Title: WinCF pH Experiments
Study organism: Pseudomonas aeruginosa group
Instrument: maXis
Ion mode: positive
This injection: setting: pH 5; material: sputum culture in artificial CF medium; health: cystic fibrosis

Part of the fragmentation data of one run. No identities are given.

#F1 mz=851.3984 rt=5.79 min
437.1923 / 100
438.1974 / 29
808.0045 / 19
435.2257 / 14
119.0995 / 12
697.6177 / 12
717.0190 / 12
375.9494 / 11
817.8696 / 11
491.1311 / 11
568.9932 / 11
242.9074 / 11
204.0804 / 10
273.1155 / 10
424.7235 / 10
640.7988 / 10
757.3858 / 10
171.0753 / 10

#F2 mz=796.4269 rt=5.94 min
303.2278 / 100
304.2308 / 21
437.1940 / 19
438.1986 / 13
416.2169 / 12
423.1773 / 12
415.2015 / 11
281.2494 / 11
436.1668 / 10
179.1369 / 10
377.1837 / 10
443.2744 / 9
547.2096 / 9
481.2928 / 9
184.0684 / 9
656.4110 / 9
282.2594 / 9
130.0503 / 8

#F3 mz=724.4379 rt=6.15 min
437.1953 / 100
438.1969 / 35
119.0864 / 15
453.1630 / 10
439.1969 / 10
440.2040 / 9
445.1303 / 8
437.1395 / 8
294.8857 / 7
260.1140 / 7
307.1170 / 7
152.0700 / 7
291.2242 / 7
264.1498 / 6
310.1382 / 6
547.0236 / 6
93.0672 / 6
184.0792 / 6

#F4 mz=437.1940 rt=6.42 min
437.1933 / 100
303.1190 / 30
140.0676 / 21
98.9823 / 19
93.0078 / 17
136.9305 / 16
278.0818 / 16
149.0650 / 16
245.2676 / 16
121.0927 / 15
337.1045 / 15
424.3261 / 15
148.8976 / 14
396.6541 / 14
108.0839 / 14
261.1345 / 14
263.1976 / 14
227.1873 / 13

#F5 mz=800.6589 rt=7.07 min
184.0725 / 100
265.2713 / 27
602.5823 / 24
264.2675 / 23
783.6516 / 12
603.5867 / 12
184.1102 / 10
124.1214 / 10
281.2468 / 9
504.3087 / 9
323.0761 / 8
509.1035 / 8
407.2672 / 8
621.6052 / 8
401.2641 / 8
591.6254 / 8
322.2799 / 8
659.5986 / 8

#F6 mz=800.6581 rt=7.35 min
184.0744 / 100
504.3078 / 33
264.2699 / 22
604.5970 / 19
461.2641 / 16
602.5915 / 13
620.5944 / 11
590.5847 / 10
505.3124 / 10
782.6480 / 9
661.6089 / 8
503.3204 / 7
265.2667 / 7
603.5864 / 7
204.0947 / 6
461.3251 / 6
391.2924 / 6
126.0578 / 6

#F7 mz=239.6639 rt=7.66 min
218.1320 / 100
204.1190 / 66
81.0698 / 53
183.1231 / 41
138.0634 / 38
165.0021 / 37
105.0307 / 36
212.1148 / 36
150.0813 / 36
196.1031 / 35
200.1017 / 35
167.0769 / 34
195.1029 / 34
210.1133 / 34
106.0334 / 34
159.0713 / 33
135.1153 / 32
93.0711 / 32

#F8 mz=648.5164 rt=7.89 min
350.2667 / 100
321.2376 / 36
349.2358 / 32
351.2698 / 29
304.2591 / 28
322.2387 / 20
347.2569 / 16
184.0731 / 13
305.2661 / 11
347.2125 / 10
349.1808 / 10
323.2187 / 9
351.1914 / 8
160.1888 / 7
347.1687 / 7
230.1326 / 6
251.2086 / 6
551.4911 / 6

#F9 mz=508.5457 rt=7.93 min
508.5452 / 100
369.3301 / 55
184.0711 / 24
370.3434 / 22
205.0755 / 17
291.2284 / 16
151.1449 / 15
239.0963 / 15
283.2637 / 15
95.0818 / 15
149.0796 / 14
334.3376 / 14
277.1115 / 14
179.0944 / 13
461.4958 / 13
412.3814 / 13
97.1007 / 12
136.0898 / 12

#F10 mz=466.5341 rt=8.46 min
466.5331 / 100
140.0663 / 17
321.2029 / 13
123.1158 / 13
103.0559 / 11
229.1091 / 11
205.0187 / 11
184.0756 / 9
226.2686 / 9
137.1359 / 9
213.0829 / 9
261.2183 / 9
365.3265 / 9
435.3753 / 9
223.1488 / 9
161.0959 / 8
295.3196 / 8
127.0372 / 8

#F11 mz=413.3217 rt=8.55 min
413.3228 / 100
184.0747 / 23
176.1537 / 17
377.3177 / 17
394.4086 / 17
85.0240 / 17
107.0853 / 16
264.2614 / 16
349.3165 / 16
144.0859 / 16
146.0972 / 16
158.1000 / 16
118.0885 / 15
123.0826 / 14
271.2282 / 14
375.3291 / 14
310.1663 / 14
84.0808 / 13

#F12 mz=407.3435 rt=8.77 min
407.3414 / 100
184.0756 / 14
264.2675 / 13
185.0742 / 9
86.0960 / 6
104.1079 / 6
182.0838 / 6
251.1868 / 6
82.0662 / 6
228.0572 / 5
361.2762 / 5
186.1374 / 5
351.1805 / 5
163.1511 / 5
289.7338 / 5
284.1410 / 5
95.0820 / 5
124.0904 / 5

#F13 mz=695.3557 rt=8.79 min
637.3060 / 100
659.2902 / 39
184.0722 / 38
582.2446 / 35
581.2404 / 31
638.3083 / 20
551.4996 / 20
526.1891 / 18
581.3640 / 18
552.5266 / 17
262.1055 / 16
525.1960 / 14
151.8764 / 14
419.3168 / 14
673.4794 / 14
648.4496 / 13
97.1006 / 13
520.5223 / 13

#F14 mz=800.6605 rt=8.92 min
184.0733 / 100
264.2686 / 24
602.5861 / 14
620.6004 / 9
603.5891 / 7
782.6473 / 6
265.2712 / 6
282.2787 / 6
590.5835 / 6
283.9991 / 5
621.5989 / 5
185.0750 / 4
783.6557 / 4
604.6004 / 4
356.3525 / 3
252.2680 / 3
520.5050 / 3
186.0752 / 3

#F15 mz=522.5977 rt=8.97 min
522.5971 / 100
264.2760 / 18
381.3299 / 15
283.2655 / 12
184.0730 / 12
268.3015 / 12
139.0321 / 11
441.3515 / 11
169.1155 / 11
264.0886 / 10
163.1085 / 10
269.1911 / 10
242.2790 / 9
265.2755 / 9
409.2872 / 9
88.0753 / 9
293.1680 / 9
325.3236 / 9

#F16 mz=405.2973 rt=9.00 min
405.2997 / 100
184.0732 / 82
119.0853 / 45
95.0452 / 40
346.8912 / 40
362.2857 / 38
156.0597 / 35
79.0547 / 35
391.2963 / 34
385.3288 / 33
320.1635 / 33
264.2668 / 32
93.0653 / 31
233.1495 / 31
287.2668 / 31
185.0812 / 31
163.0115 / 30
98.9823 / 30

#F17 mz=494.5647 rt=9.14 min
494.5655 / 100
184.0742 / 24
140.0666 / 17
343.6588 / 17
476.4928 / 16
101.0716 / 16
264.2618 / 15
210.1534 / 15
409.4113 / 15
465.4416 / 15
70.0263 / 14
125.0962 / 14
492.5434 / 13
147.0718 / 13
432.3108 / 13
461.3587 / 13
109.1025 / 13
383.2221 / 13

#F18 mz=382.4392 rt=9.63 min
382.4378 / 100
214.2458 / 29
183.1212 / 20
128.1126 / 19
77.0421 / 18
97.0693 / 18
132.0231 / 18
79.0559 / 17
107.0866 / 16
215.1042 / 16
281.3066 / 15
349.3426 / 15
281.1199 / 15
91.0513 / 14
125.0954 / 14
132.0437 / 14
151.1088 / 14
273.1845 / 14

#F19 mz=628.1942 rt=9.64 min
355.0703 / 100
223.0635 / 83
299.0624 / 52
356.0691 / 44
285.0100 / 40
357.0703 / 31
359.0264 / 30
372.1030 / 26
371.0962 / 23
429.0839 / 19
118.0843 / 19
224.0659 / 18
281.0506 / 18
225.0408 / 15
268.0703 / 13
297.0848 / 13
264.2695 / 13
286.0111 / 13

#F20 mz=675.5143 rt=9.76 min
675.5159 / 100
509.1760 / 11
621.3013 / 9
453.1103 / 9
292.3025 / 9
447.3428 / 9
565.2407 / 8
193.0562 / 7
276.1227 / 7
227.1292 / 6
289.2226 / 6
576.5137 / 6
118.0301 / 6
193.1335 / 6
329.0986 / 6
186.0747 / 6
126.0754 / 6
509.5465 / 6

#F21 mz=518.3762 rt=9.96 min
254.2467 / 100
361.1941 / 31
347.1729 / 29
417.2534 / 29
305.1273 / 27
473.3141 / 22
109.1115 / 21
255.2512 / 20
173.1383 / 19
123.0894 / 19
267.1592 / 19
338.3481 / 19
335.3310 / 19
82.0429 / 18
495.2460 / 18
147.0408 / 17
206.1788 / 16
236.0573 / 16

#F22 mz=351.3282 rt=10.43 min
284.2954 / 100
349.3045 / 26
264.2680 / 23
77.8749 / 14
351.3310 / 14
111.1181 / 13
168.1810 / 13
186.1808 / 13
127.0574 / 12
131.0634 / 12
144.1338 / 12
88.0772 / 12
338.0847 / 12
333.3246 / 12
120.0821 / 11
125.0799 / 11
64.8844 / 11
184.0711 / 11

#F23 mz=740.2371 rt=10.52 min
184.0730 / 100
185.0769 / 27
603.5375 / 23
186.0766 / 13
601.5135 / 11
699.2153 / 8
604.5305 / 7
736.5763 / 6
164.0087 / 6
602.5240 / 6
363.2905 / 5
737.5583 / 4
162.1423 / 4
603.6792 / 4
109.1053 / 4
199.1049 / 4
700.2090 / 4
95.0860 / 4

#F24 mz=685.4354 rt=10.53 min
685.4365 / 100
124.0905 / 23
552.3279 / 16
683.4340 / 15
173.1357 / 14
682.7201 / 14
466.5490 / 14
477.3099 / 13
327.2018 / 13
199.0769 / 13
682.5786 / 12
101.0679 / 12
639.5222 / 12
683.5400 / 12
296.2360 / 11
118.0861 / 11
265.2660 / 11
135.1062 / 11

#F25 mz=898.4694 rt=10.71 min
366.1817 / 100
280.1430 / 42
367.1844 / 24
882.4504 / 18
232.1193 / 16
881.4429 / 16
322.1531 / 10
237.1819 / 10
455.2364 / 10
368.1842 / 9
410.2128 / 9
281.1456 / 9
224.0730 / 8
498.2888 / 8
827.3936 / 8
173.0700 / 7
184.0764 / 7
178.1156 / 7

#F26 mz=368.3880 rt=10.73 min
368.3895 / 100
324.3256 / 26
144.1387 / 19
366.3716 / 16
239.1393 / 14
349.3498 / 14
138.0399 / 13
97.1006 / 13
327.2335 / 13
223.1278 / 13
335.2613 / 13
341.2349 / 13
251.1770 / 12
256.2620 / 12
242.2942 / 12
243.1707 / 12
366.3260 / 11
237.1790 / 11

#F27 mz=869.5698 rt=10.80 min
207.1242 / 100
165.1118 / 29
208.1098 / 26
184.0727 / 13
209.1059 / 12
205.1081 / 9
150.0650 / 8
204.1221 / 6
663.4523 / 5
166.0962 / 5
210.1021 / 5
205.1954 / 5
206.0884 / 4
608.4190 / 4
609.6090 / 4
67.0919 / 4
112.8938 / 4
206.1233 / 4

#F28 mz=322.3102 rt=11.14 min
322.3107 / 100
97.0550 / 22
110.0600 / 16
149.0213 / 16
134.0660 / 15
107.0675 / 13
180.1600 / 13
181.1245 / 13
123.1157 / 12
179.1024 / 12
279.2765 / 12
223.1012 / 11
282.1540 / 11
111.0656 / 11
222.1551 / 11
268.1516 / 11
96.0789 / 10
107.0819 / 10

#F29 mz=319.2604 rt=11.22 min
110.0586 / 100
93.0729 / 53
241.1877 / 53
161.1058 / 48
263.2103 / 45
149.0940 / 44
206.1299 / 42
261.1279 / 42
303.1347 / 42
211.0996 / 42
275.2316 / 42
155.0553 / 41
274.0690 / 41
119.0842 / 40
187.0794 / 40
88.0714 / 40
123.0715 / 39
307.3368 / 39

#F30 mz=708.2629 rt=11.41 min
667.2376 / 100
669.2322 / 43
668.2428 / 34
670.2365 / 17
184.0727 / 14
708.2638 / 11
685.2461 / 7
687.2440 / 5
565.5486 / 4
663.4494 / 3
551.3231 / 3
652.2068 / 3
607.4030 / 3
671.2265 / 3
611.1725 / 3
264.2725 / 3
686.2390 / 3
552.3243 / 3

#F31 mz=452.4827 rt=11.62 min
452.4858 / 100
228.2302 / 15
254.2854 / 15
200.2020 / 12
111.0802 / 11
256.2624 / 10
312.3263 / 10
88.0753 / 8
213.2599 / 8
201.8120 / 8
149.1305 / 7
282.3275 / 7
191.1744 / 7
103.0921 / 7
229.2346 / 7
85.1028 / 7
213.8523 / 7
405.2952 / 7

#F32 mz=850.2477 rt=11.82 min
355.0688 / 100
371.0969 / 44
184.0733 / 37
372.1026 / 33
429.0870 / 26
313.2692 / 24
341.0059 / 24
297.0869 / 23
357.0695 / 22
298.0851 / 20
356.0698 / 19
299.0605 / 17
446.1256 / 17
836.5772 / 16
269.0153 / 15
197.0990 / 14
445.1196 / 14
301.0636 / 14

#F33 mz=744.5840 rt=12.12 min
184.0733 / 100
603.5348 / 47
546.5211 / 43
604.5317 / 31
264.2685 / 25
252.2671 / 16
741.6416 / 15
265.2689 / 14
744.5814 / 13
93.0710 / 11
565.5433 / 11
601.5013 / 11
605.5561 / 11
442.3371 / 11
450.2907 / 11
95.0858 / 9
104.1037 / 9
175.1387 / 9

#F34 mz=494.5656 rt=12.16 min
494.5661 / 100
492.2507 / 19
440.8546 / 14
273.2601 / 13
492.3058 / 13
101.1037 / 13
240.2723 / 13
362.3388 / 13
99.0832 / 12
137.1027 / 12
141.1259 / 12
208.2043 / 12
492.5153 / 12
492.5488 / 12
93.0702 / 12
163.1535 / 12
272.2981 / 12
491.7436 / 11

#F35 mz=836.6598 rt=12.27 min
184.0728 / 100
836.6602 / 53
834.6053 / 17
455.2279 / 14
146.9782 / 13
359.3033 / 13
575.5162 / 13
405.3122 / 12
654.6157 / 12
722.4919 / 12
259.0865 / 12
387.2964 / 12
477.5577 / 12
86.0943 / 12
552.3516 / 12
698.6379 / 11
832.6035 / 11
117.0864 / 11

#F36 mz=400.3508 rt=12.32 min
400.3558 / 100
124.0840 / 22
148.8564 / 14
370.3164 / 14
331.0961 / 13
123.0782 / 13
230.2476 / 13
122.0746 / 13
193.1309 / 13
153.1332 / 12
110.1042 / 12
134.1028 / 12
267.1726 / 12
98.9842 / 12
246.1899 / 11
275.2021 / 11
264.2823 / 11
102.0734 / 10

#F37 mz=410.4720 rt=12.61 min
410.4696 / 100
106.0681 / 13
254.2137 / 12
123.9906 / 11
101.0717 / 10
109.0657 / 10
158.9935 / 10
271.1381 / 10
406.2964 / 10
214.2584 / 10
242.1984 / 10
149.1329 / 9
184.0738 / 9
186.1834 / 9
193.1613 / 9
282.1906 / 9
133.1033 / 9
224.1980 / 8

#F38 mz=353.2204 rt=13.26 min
230.1404 / 100
148.0870 / 90
124.0868 / 20
172.0862 / 18
231.1313 / 14
189.1152 / 13
107.0591 / 12
272.1491 / 10
202.1085 / 8
69.9713 / 8
148.1102 / 8
232.1374 / 8
195.9865 / 7
215.0952 / 7
94.0631 / 7
149.0757 / 7
242.1456 / 7
122.0701 / 7

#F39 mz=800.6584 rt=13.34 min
184.0741 / 100
264.2660 / 21
602.5788 / 11
661.6136 / 9
265.2718 / 8
603.5886 / 6
185.0774 / 5
782.6462 / 4
252.2733 / 4
620.5972 / 4
166.0939 / 4
660.5793 / 4
244.0950 / 4
676.5772 / 4
604.5997 / 4
53.9815 / 4
144.0690 / 4
183.1012 / 4

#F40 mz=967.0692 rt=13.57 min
922.0090 / 100
923.0106 / 25
655.3717 / 19
894.3727 / 16
372.9985 / 14
686.9891 / 14
807.7754 / 13
758.7257 / 13
90.9753 / 13
278.9009 / 13
152.0747 / 13
773.6696 / 13
120.0775 / 12
855.9229 / 12
866.3583 / 12
230.8903 / 12
278.9806 / 12
337.2731 / 12

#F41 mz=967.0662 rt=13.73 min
922.0096 / 100
923.0057 / 38
755.0674 / 14
921.6680 / 14
907.4931 / 12
83.0215 / 11
282.9189 / 11
292.9872 / 11
296.9097 / 11
282.8931 / 11
389.9836 / 11
791.1227 / 11
247.0919 / 10
248.9326 / 10
113.0583 / 10
331.9427 / 10
346.8278 / 10
444.1198 / 10
